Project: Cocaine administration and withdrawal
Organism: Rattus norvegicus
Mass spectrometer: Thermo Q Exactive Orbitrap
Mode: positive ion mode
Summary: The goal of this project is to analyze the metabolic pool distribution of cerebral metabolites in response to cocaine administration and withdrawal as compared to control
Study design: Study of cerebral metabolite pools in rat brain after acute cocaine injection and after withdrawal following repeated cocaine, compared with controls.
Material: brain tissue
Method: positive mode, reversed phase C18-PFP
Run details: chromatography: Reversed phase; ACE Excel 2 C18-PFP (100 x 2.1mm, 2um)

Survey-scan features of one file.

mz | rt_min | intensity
980.5 | 4.42 | 3.6e4
192.1 | 4.42 | 3.2e4
640.5 | 4.42 | 1.1e5
209.0 | 4.42 | 4.3e4
629.0 | 4.42 | 3.4e4
230.1 | 4.42 | 3.3e4
476.4 | 4.43 | 5.4e4
472.3 | 4.43 | 4.4e4
976.4 | 4.44 | 1.5e5
970.8 | 4.44 | 8.2e4
989.6 | 4.44 | 7.2e4
484.6 | 4.44 | 6.9e4
485.4 | 4.44 | 6.9e4
993.1 | 4.44 | 4.7e4
241.4 | 4.44 | 4.5e4
492.8 | 4.44 | 3.7e4
655.2 | 4.44 | 1.5e5
491.8 | 4.44 | 4.6e4
643.7 | 4.44 | 4.6e4
483.2 | 4.44 | 4.5e4
986.4 | 4.44 | 3.4e4
840.0 | 4.45 | 4.2e4
649.4 | 4.45 | 4.1e4
670.0 | 4.46 | 1.2e5
187.0 | 4.46 | 9.2e4
290.2 | 4.46 | 4.9e4
498.4 | 4.46 | 4.7e4
664.1 | 4.46 | 4.7e4
289.2 | 4.46 | 3.6e4
843.2 | 4.46 | 3.3e4
502.8 | 4.46 | 5.2e4
236.0 | 4.46 | 4.2e4
494.2 | 4.46 | 3.9e4
946.7 | 4.46 | 3.3e4
933.2 | 4.47 | 9.1e4
952.0 | 4.47 | 5.8e4
878.5 | 4.47 | 4.3e4
943.9 | 4.48 | 9.9e4
247.2 | 4.48 | 8.9e4
886.3 | 4.48 | 7.0e4
866.3 | 4.48 | 6.2e4
470.9 | 4.48 | 5.9e4
851.4 | 4.48 | 4.2e4
513.9 | 4.48 | 4.2e4
679.0 | 4.48 | 3.6e4
501.2 | 4.48 | 3.1e4
465.2 | 4.48 | 1.2e5
871.3 | 4.48 | 1.1e5
803.6 | 4.48 | 9.9e4
877.7 | 4.48 | 6.4e4
876.7 | 4.48 | 6.0e4
805.9 | 4.48 | 5.9e4
524.9 | 4.48 | 5.4e4
885.1 | 4.48 | 5.3e4
873.4 | 4.48 | 5.0e4
815.7 | 4.48 | 5.0e4
892.5 | 4.48 | 4.9e4
770.1 | 4.48 | 4.4e4
775.7 | 4.48 | 4.3e4
284.0 | 4.48 | 3.6e4
932.5 | 4.48 | 3.5e4
894.1 | 4.48 | 3.3e4
467.5 | 4.48 | 3.2e4
969.7 | 4.48 | 3.2e4
529.0 | 4.49 | 1.5e5
699.4 | 4.49 | 9.7e4
811.1 | 4.49 | 9.5e4
449.5 | 4.49 | 9.2e4
816.3 | 4.49 | 7.2e4
819.4 | 4.49 | 7.1e4
520.4 | 4.49 | 6.0e4
818.3 | 4.49 | 4.8e4
805.1 | 4.49 | 4.7e4
527.4 | 4.49 | 4.1e4
871.8 | 4.49 | 3.9e4
859.6 | 4.49 | 3.5e4
722.6 | 4.49 | 3.5e4
931.9 | 4.49 | 3.4e4
210.2 | 4.50 | 1.5e5
208.1 | 4.50 | 1.3e5
231.2 | 4.50 | 6.5e4
268.3 | 4.50 | 4.6e4
433.2 | 4.50 | 4.0e4
708.2 | 4.50 | 3.9e4
434.2 | 4.50 | 3.7e4
852.3 | 4.50 | 3.4e4
694.6 | 4.50 | 3.3e4
208.3 | 4.50 | 1.4e5
714.0 | 4.50 | 8.1e4
535.7 | 4.50 | 5.9e4
831.3 | 4.50 | 4.6e4
384.2 | 4.50 | 4.3e4
283.1 | 4.50 | 4.0e4
830.4 | 4.50 | 3.3e4
95.5 | 4.51 | 5.8e4
322.2 | 4.51 | 4.6e4
728.6 | 4.52 | 8.4e4
538.2 | 4.52 | 6.0e4
206.4 | 4.52 | 5.0e4
547.4 | 4.52 | 4.2e4
543.0 | 4.52 | 4.0e4
723.1 | 4.52 | 3.2e4
549.4 | 4.52 | 7.3e4
553.4 | 4.52 | 7.1e4
546.6 | 4.52 | 5.4e4
557.7 | 4.52 | 5.3e4
544.8 | 4.52 | 4.3e4
533.7 | 4.52 | 3.9e4
743.2 | 4.53 | 6.6e4
564.5 | 4.53 | 5.2e4
315.2 | 4.53 | 4.2e4
331.0 | 4.54 | 1.1e5
314.2 | 4.54 | 8.8e4
568.9 | 4.54 | 7.2e4
332.0 | 4.54 | 5.9e4
560.2 | 4.54 | 4.3e4
330.0 | 4.54 | 4.3e4
573.1 | 4.54 | 1.4e5
580.3 | 4.54 | 5.7e4
261.2 | 4.54 | 4.5e4
559.6 | 4.54 | 3.2e4
192.2 | 4.55 | 1.3e5
195.1 | 4.55 | 8.1e4
575.7 | 4.55 | 5.1e4
772.7 | 4.55 | 4.7e4
571.3 | 4.55 | 4.4e4
193.3 | 4.55 | 3.9e4
911.6 | 4.56 | 6.0e4
907.3 | 4.56 | 5.5e4
787.3 | 4.56 | 4.8e4
591.2 | 4.56 | 4.0e4
578.1 | 4.56 | 3.9e4
567.3 | 4.56 | 3.8e4
910.4 | 4.56 | 3.8e4
889.5 | 4.57 | 1.4e5
895.0 | 4.57 | 1.3e5
594.9 | 4.57 | 8.7e4
479.8 | 4.57 | 5.6e4
833.0 | 4.57 | 5.6e4
900.7 | 4.57 | 5.5e4
827.8 | 4.57 | 5.4e4
902.1 | 4.57 | 4.2e4
577.8 | 4.57 | 4.2e4
822.5 | 4.57 | 4.0e4
582.2 | 4.57 | 3.6e4
897.6 | 4.57 | 3.6e4
834.3 | 4.57 | 3.4e4
471.6 | 4.57 | 3.2e4
408.3 | 4.57 | 1.2e5
827.6 | 4.57 | 7.2e4
488.6 | 4.57 | 6.3e4
821.9 | 4.57 | 5.6e4
590.4 | 4.57 | 4.0e4
484.7 | 4.57 | 3.4e4
606.1 | 4.58 | 1.3e5
497.3 | 4.58 | 8.4e4
601.9 | 4.58 | 6.3e4
604.2 | 4.58 | 5.3e4
608.5 | 4.58 | 4.6e4
95.3 | 4.58 | 4.5e4
493.8 | 4.58 | 4.4e4
211.1 | 4.58 | 4.0e4
835.3 | 4.58 | 3.5e4
617.1 | 4.59 | 1.2e5
204.2 | 4.59 | 1.0e5
612.9 | 4.59 | 5.2e4
174.2 | 4.59 | 4.6e4
490.5 | 4.59 | 3.9e4
494.9 | 4.59 | 3.4e4
254.2 | 4.60 | 1.4e5
628.1 | 4.60 | 1.4e5
506.1 | 4.60 | 1.1e5
206.2 | 4.60 | 5.6e4
269.0 | 4.60 | 5.5e4
619.6 | 4.60 | 5.3e4
615.2 | 4.60 | 4.2e4
503.6 | 4.60 | 3.6e4
389.3 | 4.60 | 3.1e4
208.1 | 4.60 | 1.3e5
191.1 | 4.60 | 6.3e4
630.5 | 4.60 | 5.1e4
635.2 | 4.60 | 4.6e4
508.1 | 4.60 | 4.5e4
241.1 | 4.60 | 4.4e4
339.3 | 4.60 | 3.7e4
514.9 | 4.61 | 1.3e5
639.1 | 4.61 | 1.0e5
516.0 | 4.61 | 7.5e4
317.2 | 4.61 | 5.7e4
511.4 | 4.61 | 5.1e4
316.2 | 4.61 | 4.9e4
207.0 | 4.61 | 4.6e4
520.7 | 4.61 | 3.8e4
626.1 | 4.61 | 3.8e4
501.2 | 4.61 | 3.2e4
523.7 | 4.62 | 1.4e5
650.1 | 4.62 | 1.2e5
177.1 | 4.62 | 1.2e5
645.8 | 4.62 | 5.5e4
222.3 | 4.62 | 4.9e4
